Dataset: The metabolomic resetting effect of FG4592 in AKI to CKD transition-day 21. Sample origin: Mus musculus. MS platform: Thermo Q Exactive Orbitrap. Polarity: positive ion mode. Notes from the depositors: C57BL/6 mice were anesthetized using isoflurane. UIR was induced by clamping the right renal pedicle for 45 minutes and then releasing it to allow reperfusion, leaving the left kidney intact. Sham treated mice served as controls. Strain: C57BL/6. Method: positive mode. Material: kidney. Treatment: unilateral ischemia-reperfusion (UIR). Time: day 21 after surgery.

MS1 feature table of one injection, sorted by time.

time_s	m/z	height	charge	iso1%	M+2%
798	310.3	4.6e5	-	-	-
798	523.3	4.4e5	-	-	-
798	177.1	3.4e5	-	-	-
798	392.3	3.3e5	-	-	-
798	209.1	2.6e5	-	-	-
799	132.5	3.0e6	1	17	5
799	314.3	2.9e6	-	-	-
799	104.1	2.4e6	-	-	-
799	155.0	1.7e6	-	-	-
799	166.1	1.7e6	1	21	8
799	90.5	1.1e6	-	-	-
799	274.3	9.2e5	-	-	-
799	573.5	3.2e5	1	40	-
799	237.0	3.2e5	-	-	-
799	194.1	2.8e5	-	-	-
799	116.5	2.1e5	-	-	-
801	171.1	1.7e6	1	11	-
801	111.5	9.4e5	-	-	-
801	226.0	8.8e5	-	-	-
801	386.3	6.2e5	-	-	-
801	140.1	4.1e5	-	-	-
801	228.0	3.1e5	-	-	-
801	167.0	2.8e5	-	-	-
801	312.3	2.6e5	-	-	-
801	174.1	2.4e5	-	-	-
801	206.1	2.3e5	-	-	-
801	676.4	2.1e5	-	-	-
802	181.0	3.4e6	-	-	-
802	472.3	2.3e6	1	35	-
802	335.2	1.5e6	-	-	-
802	111.5	1.5e6	-	-	-
802	327.0	1.5e6	-	-	-
802	329.0	1.4e6	-	-	-
802	193.1	1.0e6	-	-	-
802	114.1	8.8e5	-	-	-
802	358.3	7.2e5	-	-	-
802	91.5	4.8e5	-	-	-
802	200.0	4.5e5	-	-	-
802	430.4	4.1e5	-	-	-
802	138.1	3.5e5	-	-	-
802	237.2	3.1e5	-	-	-
802	372.3	2.2e5	-	-	-
802	99.0	2.0e5	-	-	-
804	358.3	3.2e6	-	-	-
804	110.0	2.7e6	-	-	-
804	575.5	1.7e6	-	-	-
804	317.2	1.0e6	-	-	-
804	544.3	9.9e5	1	35	-
804	131.1	5.1e5	-	-	-
804	146.1	4.8e5	-	-	-
804	466.3	3.4e5	-	-	-
804	345.3	2.8e5	-	-	-
804	161.0	2.5e5	-	-	-
804	407.3	2.5e5	-	-	-
805	526.3	3.2e6	1	37	8
805	782.6	1.2e6	1	46	-
805	420.4	6.7e5	-	-	-
805	108.0	5.5e5	-	-	-
805	835.5	5.5e5	-	-	-
805	506.4	5.4e5	-	-	-
805	143.0	4.4e5	-	-	-
805	141.0	3.1e5	-	-	-
805	168.1	2.2e5	-	-	-
807	424.3	3.4e6	-	-	-
807	580.4	9.0e5	1	33	-
807	123.1	6.8e5	-	-	-
807	787.7	6.0e5	-	-	-
807	345.6	4.9e5	-	-	-
807	164.0	3.3e5	-	-	-
808	422.3	3.3e6	-	-	-
808	179.1	2.6e6	-	-	-
808	132.1	2.0e6	-	-	-
808	774.5	9.2e5	-	-	-
808	414.2	8.4e5	-	-	-
808	572.4	8.4e5	-	-	-
808	155.1	2.0e5	-	-	-
809	242.3	1.1e6	-	-	-
809	784.6	9.0e5	-	-	-
809	450.3	8.8e5	-	-	-
809	88.1	7.5e5	-	-	-
809	474.4	4.9e5	-	-	-
809	209.2	4.0e5	-	-	-
809	252.1	3.8e5	-	-	-
809	119.1	3.6e5	-	-	-
809	182.0	2.5e5	-	-	-
811	256.6	2.8e6	-	-	-
811	325.3	2.0e6	-	-	-
811	331.3	1.3e6	-	-	-
811	104.1	1.3e6	-	-	-
811	455.8	1.3e6	1	39	-
811	480.3	1.2e6	-	-	-
811	257.1	1.1e6	-	-	-
811	328.3	1.0e6	1	22	-
811	568.3	8.2e5	-	-	-
811	234.1	8.0e5	-	-	-
811	236.1	7.8e5	-	-	-
811	128.1	7.4e5	-	-	-
811	456.3	5.9e5	-	-	-
811	188.0	5.1e5	-	-	-
811	146.1	4.8e5	-	-	-
811	412.3	4.6e5	-	-	-
811	160.1	2.2e5	-	-	-
811	234.6	2.0e5	-	-	-
811	137.1	2.0e5	-	-	-
812	239.2	3.6e6	1	13	-
812	466.4	3.1e6	1	26	29
812	256.1	2.3e6	-	-	-
812	235.1	2.1e6	-	-	-
812	190.0	1.3e6	-	-	-
812	467.2	1.1e6	-	-	-
812	445.4	8.9e5	-	-	-
812	119.1	8.4e5	-	-	-
812	231.0	7.8e5	-	-	-
812	328.4	6.5e5	1	34	-
812	381.3	6.1e5	-	-	-
812	353.3	5.9e5	-	-	-
812	551.5	4.1e5	1	57	-
812	221.2	3.9e5	-	-	-
812	187.1	3.9e5	-	-	-
812	378.8	3.7e5	-	-	-
812	551.9	3.6e5	-	-	-
812	717.0	3.5e5	-	-	-
812	358.7	3.4e5	-	-	-
812	276.2	2.9e5	-	-	-
814	813.7	3.5e6	1	13	-
814	281.1	2.9e6	1	29	-
814	461.3	2.5e6	-	-	-
814	344.3	1.8e6	-	-	-
814	132.1	1.6e6	1	12	14
814	299.1	1.1e6	-	-	-
814	398.3	6.4e5	-	-	-
814	390.3	5.9e5	-	-	-
814	192.0	5.2e5	-	-	-
814	165.1	5.1e5	-	-	-
814	290.3	4.8e5	-	-	-
814	277.1	4.2e5	-	-	-
814	836.5	3.9e5	-	-	-
814	265.8	3.7e5	-	-	-
814	745.6	3.5e5	-	-	-
814	225.0	3.3e5	-	-	-
814	854.5	3.0e5	-	-	-
814	548.3	2.5e5	-	-	-
815	112.0	4.2e6	-	-	-
815	502.3	3.4e6	1	26	-
815	119.1	3.2e6	1	12	-
815	135.1	2.3e6	-	-	-
815	480.3	2.2e6	1	35	-
815	265.3	2.2e6	1	22	-
815	444.4	1.8e6	-	-	-
815	265.3	7.1e5	-	-	-
815	456.3	6.4e5	1	48	-
815	144.1	6.0e5	-	-	-
815	529.5	6.0e5	-	-	-
815	376.8	5.9e5	-	-	-
815	323.3	5.9e5	-	-	-
815	298.3	5.8e5	-	-	-
815	702.6	5.8e5	-	-	-
815	235.6	5.6e5	-	-	-
815	151.1	5.6e5	-	-	-
815	111.1	5.1e5	-	-	-
815	252.1	4.7e5	-	-	-
815	366.3	4.6e5	-	-	-
815	295.1	4.2e5	-	-	-
815	129.1	4.0e5	-	-	-
815	552.9	3.2e5	-	-	-
815	254.6	3.2e5	-	-	-
815	99.0	2.9e5	-	-	-
815	506.4	2.9e5	-	-	-
815	193.2	2.9e5	-	-	-
815	277.1	2.7e5	-	-	-
815	122.1	2.6e5	-	-	-
815	154.1	2.5e5	-	-	-
815	142.1	2.4e5	-	-	-
817	256.6	2.9e6	1	17	-
817	718.5	2.5e6	1	20	-
817	379.8	2.1e6	1	33	-
817	359.2	1.8e6	-	-	-
817	140.1	1.6e6	-	-	-
817	500.3	1.5e6	-	-	-
817	542.3	1.4e6	-	-	-
817	312.3	1.3e6	-	-	-
817	84.1	1.2e6	-	-	-
817	256.2	1.1e6	1	25	-
817	359.7	9.7e5	1	37	-
817	380.3	9.5e5	-	-	-
817	247.2	8.1e5	-	-	-
817	360.2	7.8e5	-	-	-
817	92.7	6.9e5	-	-	-
817	583.3	6.6e5	-	-	-
817	150.1	5.5e5	-	-	-
817	297.2	5.4e5	-	-	-
817	279.2	5.3e5	-	-	-
817	126.1	4.8e5	-	-	-
817	337.2	4.8e5	-	-	-
817	801.7	4.5e5	1	50	-
817	468.2	4.1e5	-	-	-
817	524.9	3.3e5	-	-	-
817	143.0	3.3e5	-	-	-
817	280.3	3.2e5	-	-	-
817	806.6	2.7e5	-	-	-
